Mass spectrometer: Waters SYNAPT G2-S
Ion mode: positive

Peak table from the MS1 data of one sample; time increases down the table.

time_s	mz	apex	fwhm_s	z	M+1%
704	224.927	3.7e2	12	-	-
704	148.977	2.4e2	19	-	-
704	259.894	2.4e2	32	-	-
704	174.951	2.3e2	15	-	-
704	193.907	2.2e2	15	-	-
704	190.963	1.8e2	11	-	-
704	204.887	1.6e2	7	-	-
704	298.882	1.6e2	7	-	-
704	267.873	8.0e1	11	-	-
705	225.061	1.2e2	7	-	-
705	279.205	1.0e2	7	-	-
705	141.071	8.9e1	13	-	-
707	201.046	1.4e2	8	-	-
707	206.957	1.0e2	8	-	-
707	273.257	1.0e2	12	-	-
708	116.964	2.8e2	23	-	-
708	292.871	1.7e2	16	-	-
708	176.914	1.5e2	7	-	-
708	136.021	1.1e2	13	-	-
708	224.898	1.0e2	12	-	-
709	111.968	3.9e2	20	-	-
709	134.942	3.1e2	12	-	-
709	192.940	2.4e2	18	-	-
709	180.909	1.9e2	7	-	-
709	128.951	1.7e2	20	-	-
709	138.965	1.4e2	12	-	-
709	293.850	1.4e2	8	-	-
709	207.876	1.4e2	30	-	-
709	192.911	1.2e2	13	-	-
710	194.926	2.4e2	23	-	-
710	170.989	2.0e2	10	-	-
711	203.144	2.2e2	9	-	-
711	183.095	1.7e2	67	-	-
711	203.180	1.4e2	13	-	-
711	171.100	1.2e2	23	-	-
711	445.121	1.1e2	8	-	-
711	153.067	1.0e2	14	-	-
711	357.068	9.9e1	13	-	-
712	162.099	3.4e2	25	-	-
712	131.085	2.6e2	17	-	-
712	133.101	1.7e2	22	-	-
712	213.161	1.5e2	26	-	-
712	266.149	1.4e2	39	-	-
712	224.063	1.3e2	10	-	-
712	227.022	1.3e2	12	-	-
712	172.152	1.2e2	39	-	-
712	143.085	8.8e1	10	-	-
713	292.867	2.6e2	22	-	-
713	121.028	9.5e1	7	-	-
713	279.232	8.4e1	11	-	-
714	275.888	2.9e2	38	-	-
714	118.979	2.3e2	5	-	-
714	248.875	1.8e2	13	-	-
714	198.899	1.1e2	15	-	-
714	192.980	1.0e2	13	-	-
717	134.060	1.8e2	10	-	-
717	145.101	1.5e2	12	-	-
717	193.122	1.2e2	10	-	-
717	201.163	8.6e1	7	-	-
718	205.158	2.8e2	23	-	-
718	203.086	1.4e2	18	-	-
719	306.883	2.0e2	26	-	-
720	194.117	3.4e2	5	-	-
720	217.860	2.9e2	35	-	-
720	293.844	2.7e2	22	-	-
720	194.927	2.5e2	8	-	-
720	136.953	2.4e2	49	-	-
720	292.887	1.9e2	18	-	-
720	189.944	1.8e2	13	-	-
720	204.889	1.8e2	8	-	-
720	229.860	1.6e2	10	-	-
720	173.867	1.4e2	7	-	-
720	194.867	1.2e2	13	-	-
720	186.899	1.0e2	8	-	-
720	146.975	9.8e1	5	-	-
721	192.961	3.6e2	19	-	-
721	152.953	2.5e2	34	-	-
721	280.834	2.2e2	7	-	-
721	236.833	2.0e2	23	-	-
721	396.769	2.0e2	7	-	-
721	220.868	2.0e2	18	-	-
721	139.988	1.8e2	18	-	-
721	176.915	1.8e2	28	-	-
721	277.880	1.8e2	25	-	-
721	196.883	1.7e2	21	-	-
721	302.078	1.5e2	8	-	-
721	279.834	1.5e2	18	-	-
721	170.977	1.5e2	12	-	-
721	170.963	1.5e2	13	-	-
721	298.882	1.4e2	7	-	-
721	303.883	1.2e2	8	-	-
721	143.859	1.1e2	9	-	-
721	160.916	9.0e1	10	-	-
722	169.088	1.6e2	22	-	-
723	297.081	4.3e2	16	-	-
723	163.112	2.1e2	23	-	-
723	300.296	1.3e2	12	-	-
724	314.854	4.2e2	24	-	-
724	145.990	4.0e2	20	-	-
724	202.894	3.9e2	27	-	-
